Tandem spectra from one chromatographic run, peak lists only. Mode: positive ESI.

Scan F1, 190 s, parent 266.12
mass=73.0283;height=0.04
mass=89.0596;height=0.03
mass=136.0619;height=1.00
mass=151.0730;height=0.04
mass=164.0483;height=0.02
mass=206.0339;height=0.08
mass=219.8976;height=0.02
mass=220.9067;height=0.07
mass=230.0673;height=0.02
mass=237.9085;height=0.12
mass=242.9088;height=0.02
mass=248.8999;height=0.02

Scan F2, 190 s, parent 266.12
mass=57.0700;height=0.03
mass=73.0284;height=0.05
mass=89.0596;height=0.04
mass=117.0548;height=0.03
mass=121.1010;height=0.02
mass=136.0619;height=1.00
mass=152.0569;height=0.06
mass=162.0782;height=0.02
mass=178.0396;height=0.03
mass=206.0341;height=0.06
mass=220.9058;height=0.10
mass=224.8978;height=0.03
mass=228.2120;height=0.03
mass=230.0667;height=0.03
mass=237.9083;height=0.10
mass=242.9054;height=0.03

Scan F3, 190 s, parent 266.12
mass=57.0701;height=0.03
mass=73.0284;height=0.04
mass=89.0596;height=0.04
mass=133.0858;height=0.05
mass=136.0619;height=1.00
mass=152.0576;height=0.03
mass=197.8758;height=0.02
mass=206.0344;height=0.08
mass=220.9052;height=0.04
mass=224.8960;height=0.04
mass=230.0668;height=0.03
mass=237.9089;height=0.11
mass=242.9081;height=0.04
mass=248.8994;height=0.02

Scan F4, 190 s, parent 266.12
mass=78.8732;height=0.02
mass=84.9596;height=0.03
mass=87.0439;height=0.02
mass=89.0595;height=0.04
mass=133.0859;height=0.03
mass=136.0618;height=1.00
mass=152.0565;height=0.03
mass=162.0780;height=0.02
mass=164.0493;height=0.03
mass=190.0722;height=0.03
mass=194.0667;height=0.03
mass=206.0334;height=0.02
mass=219.0895;height=0.03
mass=220.9046;height=0.04
mass=224.8967;height=0.05
mass=230.8908;height=0.03
mass=237.9068;height=0.16
mass=242.9055;height=0.04

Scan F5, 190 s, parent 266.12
mass=73.0285;height=0.03
mass=84.0741;height=0.02
mass=84.9597;height=0.03
mass=89.0598;height=0.05
mass=136.0619;height=1.00
mass=152.0567;height=0.04
mass=164.0521;height=0.02
mass=178.0377;height=0.02
mass=202.8963;height=0.03
mass=206.0345;height=0.05
mass=220.9063;height=0.08
mass=224.8969;height=0.04
mass=237.9087;height=0.14
mass=242.9070;height=0.09

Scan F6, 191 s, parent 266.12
mass=57.0701;height=0.02
mass=73.0285;height=0.05
mass=77.0960;height=0.02
mass=84.9600;height=0.04
mass=85.9910;height=0.02
mass=89.0595;height=0.05
mass=101.0166;height=0.02
mass=136.0618;height=1.00
mass=162.0774;height=0.04
mass=178.0389;height=0.03
mass=190.0725;height=0.04
mass=194.0652;height=0.03
mass=206.0342;height=0.06
mass=220.9059;height=0.10
mass=237.9088;height=0.19
mass=242.9090;height=0.04
mass=248.9019;height=0.04

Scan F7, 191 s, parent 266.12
mass=57.0702;height=0.03
mass=73.0285;height=0.06
mass=89.0597;height=0.06
mass=119.0860;height=0.03
mass=125.0717;height=0.03
mass=133.0866;height=0.04
mass=135.1167;height=0.03
mass=136.0618;height=1.00
mass=137.0657;height=0.03
mass=150.0778;height=0.03
mass=158.8333;height=0.03
mass=161.1991;height=0.03
mass=206.0343;height=0.05
mass=207.0378;height=0.03
mass=220.9064;height=0.11
mass=224.8977;height=0.07
mass=237.9087;height=0.22
mass=242.9077;height=0.12

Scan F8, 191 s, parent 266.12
mass=57.0701;height=0.03
mass=73.0283;height=0.11
mass=73.9482;height=0.02
mass=89.0597;height=0.07
mass=136.0619;height=1.00
mass=150.0771;height=0.05
mass=152.0566;height=0.04
mass=164.0497;height=0.04
mass=190.0725;height=0.03
mass=203.8217;height=0.03
mass=206.0334;height=0.05
mass=220.0741;height=0.03
mass=220.9056;height=0.12
mass=223.8931;height=0.03
mass=224.8959;height=0.10
mass=237.9087;height=0.15
mass=242.9080;height=0.05
mass=255.9172;height=0.03

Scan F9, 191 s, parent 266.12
mass=73.0283;height=0.05
mass=89.0597;height=0.07
mass=117.0551;height=0.03
mass=136.0620;height=1.00
mass=137.0645;height=0.04
mass=152.0565;height=0.05
mass=159.0697;height=0.03
mass=191.1075;height=0.04
mass=194.0112;height=0.03
mass=202.8958;height=0.04
mass=219.8974;height=0.04
mass=220.9062;height=0.15
mass=224.8960;height=0.05
mass=230.0672;height=0.03
mass=237.9085;height=0.21
mass=242.9071;height=0.13

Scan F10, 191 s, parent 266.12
mass=67.9478;height=0.03
mass=73.0285;height=0.04
mass=89.0596;height=0.04
mass=108.0713;height=0.02
mass=127.0259;height=0.03
mass=136.0619;height=1.00
mass=137.0656;height=0.04
mass=162.0777;height=0.03
mass=174.0785;height=0.03
mass=202.8954;height=0.03
mass=206.0335;height=0.11
mass=209.1174;height=0.03
mass=220.9054;height=0.06
mass=224.8962;height=0.05
mass=230.0670;height=0.04
mass=237.9078;height=0.20
mass=242.9062;height=0.07

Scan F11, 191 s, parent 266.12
mass=73.0286;height=0.06
mass=89.0597;height=0.07
mass=96.9342;height=0.03
mass=113.0591;height=0.03
mass=133.0860;height=0.04
mass=136.0618;height=1.00
mass=137.0651;height=0.05
mass=178.0379;height=0.04
mass=200.8152;height=0.03
mass=206.0332;height=0.11
mass=209.1184;height=0.04
mass=220.9058;height=0.07
mass=224.8963;height=0.12
mass=230.0673;height=0.04
mass=237.9080;height=0.23
mass=239.8005;height=0.03
mass=242.9076;height=0.06

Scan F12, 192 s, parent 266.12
mass=72.9505;height=0.03
mass=73.0283;height=0.07
mass=89.0596;height=0.04
mass=107.9436;height=0.03
mass=136.0619;height=1.00
mass=151.0736;height=0.04
mass=152.0567;height=0.03
mass=152.8235;height=0.03
mass=206.0339;height=0.07
mass=220.9069;height=0.04
mass=224.8963;height=0.07
mass=237.9086;height=0.21
mass=238.8015;height=0.04
mass=242.9070;height=0.13

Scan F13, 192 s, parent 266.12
mass=57.0701;height=0.05
mass=73.0283;height=0.04
mass=84.9596;height=0.05
mass=89.0597;height=0.05
mass=97.0425;height=0.03
mass=109.1014;height=0.03
mass=122.0818;height=0.03
mass=136.0619;height=1.00
mass=152.0571;height=0.05
mass=202.8953;height=0.04
mass=206.0332;height=0.05
mass=206.8867;height=0.03
mass=209.1176;height=0.03
mass=220.9060;height=0.06
mass=224.8971;height=0.13
mass=237.9073;height=0.21
mass=239.0449;height=0.03
mass=242.9073;height=0.12

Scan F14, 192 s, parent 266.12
mass=65.9268;height=0.03
mass=73.0284;height=0.04
mass=84.9595;height=0.04
mass=89.0596;height=0.07
mass=119.1147;height=0.04
mass=128.8770;height=0.03
mass=136.0618;height=1.00
mass=152.0561;height=0.04
mass=162.0783;height=0.03
mass=164.0501;height=0.04
mass=195.9421;height=0.03
mass=202.8961;height=0.06
mass=206.0340;height=0.12
mass=220.9059;height=0.06
mass=224.8969;height=0.05
mass=237.9090;height=0.18
mass=238.9168;height=0.05
mass=242.9066;height=0.14

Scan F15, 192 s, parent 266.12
mass=73.0285;height=0.05
mass=89.0596;height=0.12
mass=91.0080;height=0.03
mass=133.0860;height=0.07
mass=136.0619;height=1.00
mass=164.0504;height=0.04
mass=178.0385;height=0.04
mass=206.0336;height=0.08
mass=206.8868;height=0.03
mass=220.9063;height=0.15
mass=224.8954;height=0.04
mass=237.9081;height=0.32
mass=242.9074;height=0.14
mass=244.8638;height=0.03
mass=248.9002;height=0.03

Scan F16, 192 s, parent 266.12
mass=73.0285;height=0.04
mass=76.9897;height=0.03
mass=81.0697;height=0.03
mass=84.9599;height=0.05
mass=89.0598;height=0.06
mass=133.0856;height=0.04
mass=136.0618;height=1.00
mass=150.0781;height=0.04
mass=152.0572;height=0.03
mass=153.0903;height=0.03
mass=164.0503;height=0.04
mass=202.8946;height=0.04
mass=206.0340;height=0.13
mass=220.9064;height=0.14
mass=224.8963;height=0.19
mass=237.9081;height=0.23
mass=242.9073;height=0.15

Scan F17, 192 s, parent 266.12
mass=53.0068;height=0.03
mass=73.0284;height=0.05
mass=84.9595;height=0.04
mass=89.0597;height=0.07
mass=92.0524;height=0.03
mass=136.0618;height=1.00
mass=164.0501;height=0.04
mass=191.1832;height=0.03
mass=206.0343;height=0.06
mass=220.9058;height=0.07
mass=224.8965;height=0.07
mass=230.0672;height=0.04
mass=237.9083;height=0.25
mass=242.9072;height=0.15

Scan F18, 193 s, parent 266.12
mass=57.0701;height=0.04
mass=61.0106;height=0.03
mass=69.0702;height=0.04
mass=81.0698;height=0.03
mass=84.9597;height=0.05
mass=89.0595;height=0.07
mass=136.0620;height=1.00
mass=164.0496;height=0.04
mass=201.1701;height=0.04
mass=202.8955;height=0.08
mass=206.0341;height=0.15
mass=220.9060;height=0.15
mass=224.8963;height=0.04
mass=237.9086;height=0.27
mass=242.9069;height=0.14
mass=253.8269;height=0.04

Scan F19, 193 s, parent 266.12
mass=57.0701;height=0.04
mass=73.0284;height=0.06
mass=126.9353;height=0.03
mass=135.1167;height=0.03
mass=136.0618;height=1.00
mass=162.0782;height=0.04
mass=169.0856;height=0.04
mass=202.8963;height=0.05
mass=206.0343;height=0.08
mass=220.9057;height=0.19
mass=224.8968;height=0.15
mass=237.9082;height=0.23
mass=242.9071;height=0.13

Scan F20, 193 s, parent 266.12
mass=57.0701;height=0.04
mass=89.0596;height=0.08
mass=98.9836;height=0.04
mass=109.1013;height=0.04
mass=136.0618;height=1.00
mass=151.0732;height=0.05
mass=164.0492;height=0.07
mass=178.0393;height=0.07
mass=180.2119;height=0.05
mass=194.0665;height=0.04
mass=202.8954;height=0.07
mass=206.0343;height=0.17
mass=206.8876;height=0.07
mass=220.9061;height=0.18
mass=224.8963;height=0.18
mass=237.9088;height=0.27
mass=242.9077;height=0.28
mass=260.9223;height=0.04

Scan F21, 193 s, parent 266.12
mass=57.0700;height=0.06
mass=73.0282;height=0.07
mass=84.9597;height=0.07
mass=89.0598;height=0.06
mass=95.0855;height=0.08
mass=133.0860;height=0.06
mass=136.0619;height=1.00
mass=151.0732;height=0.04
mass=170.9831;height=0.04
mass=202.8954;height=0.08
mass=206.0337;height=0.13
mass=206.8851;height=0.04
mass=220.9065;height=0.19
mass=222.9449;height=0.04
mass=224.8967;height=0.14
mass=237.9076;height=0.28
mass=238.9146;height=0.06
mass=242.9077;height=0.17

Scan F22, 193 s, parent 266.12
mass=56.9652;height=0.04
mass=73.0284;height=0.10
mass=76.0068;height=0.04
mass=84.9597;height=0.05
mass=89.0596;height=0.22
mass=109.1016;height=0.05
mass=111.8394;height=0.03
mass=123.0797;height=0.05
mass=133.0859;height=0.07
mass=136.0618;height=1.00
mass=172.0905;height=0.05
mass=206.0342;height=0.15
mass=220.9065;height=0.08
mass=224.8966;height=0.22
mass=237.9076;height=0.35
mass=242.9072;height=0.21

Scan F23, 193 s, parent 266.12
mass=73.0285;height=0.07
mass=76.1070;height=0.03
mass=84.9596;height=0.05
mass=89.0598;height=0.05
mass=109.8658;height=0.04
mass=133.0861;height=0.07
mass=136.0619;height=1.00
mass=164.0492;height=0.05
mass=202.8946;height=0.05
mass=206.0339;height=0.08
mass=219.8977;height=0.05
mass=220.9064;height=0.21
mass=224.8968;height=0.21
mass=237.9082;height=0.41
mass=242.9074;height=0.16
mass=244.9616;height=0.04
mass=248.9009;height=0.04

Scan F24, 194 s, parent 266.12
mass=73.0284;height=0.06
mass=84.9594;height=0.07
mass=89.0597;height=0.16
mass=93.0706;height=0.05
mass=136.0618;height=1.00
mass=148.1672;height=0.05
mass=152.0576;height=0.05
mass=162.0760;height=0.04
mass=164.0502;height=0.06
mass=181.9680;height=0.05
mass=195.0938;height=0.04
mass=206.0333;height=0.08
mass=206.8861;height=0.06
mass=220.9057;height=0.16
mass=224.8967;height=0.15
mass=237.9090;height=0.29
mass=242.9075;height=0.26
mass=248.9003;height=0.05

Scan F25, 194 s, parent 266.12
mass=57.0701;height=0.05
mass=89.0598;height=0.09
mass=136.0618;height=1.00
mass=150.0778;height=0.05
mass=152.0569;height=0.07
mass=202.0368;height=0.05
mass=202.8951;height=0.06
mass=206.0339;height=0.22
mass=213.9326;height=0.05
mass=219.0914;height=0.06
mass=220.9058;height=0.25
mass=224.8963;height=0.27
mass=237.9075;height=0.36
mass=239.7395;height=0.05
mass=242.9065;height=0.28
mass=248.9004;height=0.05
mass=249.1849;height=0.05
mass=255.9174;height=0.05

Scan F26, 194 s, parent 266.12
mass=57.9079;height=0.04
mass=69.0699;height=0.05
mass=73.0284;height=0.08
mass=84.9597;height=0.07
mass=89.0593;height=0.06
mass=91.9811;height=0.04
mass=133.0860;height=0.05
mass=136.0617;height=1.00
mass=141.1233;height=0.05
mass=150.0779;height=0.05
mass=151.0754;height=0.05
mass=159.1793;height=0.05
mass=202.8962;height=0.09
mass=206.0338;height=0.09
mass=220.9062;height=0.27
mass=224.8970;height=0.22
mass=237.9092;height=0.31
mass=242.9070;height=0.24

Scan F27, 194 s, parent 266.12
mass=73.0281;height=0.06
mass=84.9596;height=0.08
mass=89.0597;height=0.10
mass=95.0858;height=0.06
mass=122.0814;height=0.05
mass=136.0620;height=1.00
mass=162.0767;height=0.04
mass=164.0501;height=0.07
mass=189.1629;height=0.04
mass=192.0739;height=0.04
mass=206.0340;height=0.18
mass=219.8976;height=0.09
mass=220.9059;height=0.22
mass=224.8964;height=0.24
mass=235.9100;height=0.05
mass=237.9084;height=0.40
mass=242.9080;height=0.27
mass=251.2032;height=0.05

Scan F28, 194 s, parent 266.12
mass=73.0283;height=0.09
mass=84.9597;height=0.05
mass=89.0596;height=0.09
mass=95.0853;height=0.06
mass=123.0800;height=0.05
mass=133.0867;height=0.14
mass=136.0618;height=1.00
mass=137.1323;height=0.04
mass=164.0503;height=0.07
mass=178.0391;height=0.06
mass=206.0339;height=0.17
mass=206.8870;height=0.06
mass=219.8972;height=0.05
mass=220.9060;height=0.25
mass=224.8969;height=0.09
mass=226.2602;height=0.05
mass=237.9086;height=0.32
mass=242.9078;height=0.22

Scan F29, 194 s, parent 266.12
mass=73.0285;height=0.06
mass=84.9597;height=0.09
mass=89.0597;height=0.11
mass=95.0853;height=0.05
mass=119.9563;height=0.04
mass=133.0857;height=0.08
mass=136.0618;height=1.00
mass=151.0726;height=0.05
mass=164.0500;height=0.07
mass=206.0342;height=0.24
mass=219.8969;height=0.07
mass=220.0501;height=0.06
mass=220.9064;height=0.26
mass=224.8964;height=0.27
mass=237.9082;height=0.38
mass=242.9068;height=0.38
mass=248.9000;height=0.08
mass=258.0915;height=0.04

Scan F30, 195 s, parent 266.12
mass=57.0699;height=0.08
mass=61.9361;height=0.04
mass=73.0285;height=0.05
mass=84.9598;height=0.09
mass=89.0598;height=0.08
mass=95.0857;height=0.05
mass=136.0620;height=1.00
mass=148.0013;height=0.05
mass=150.0770;height=0.09
mass=164.0483;height=0.05
mass=189.8439;height=0.04
mass=202.8959;height=0.08
mass=206.0342;height=0.26
mass=220.9065;height=0.23
mass=224.8971;height=0.19
mass=237.9074;height=0.34
mass=238.9149;height=0.06
mass=242.9069;height=0.30

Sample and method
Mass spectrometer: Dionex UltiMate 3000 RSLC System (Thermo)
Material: deoxyadenosine
Run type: standard
Project: MetaboLights MTBLS276 - GNPS "Diversity in DNA: Identification of methylated deoxyadenosines in higher eukaryotes"
MassIVE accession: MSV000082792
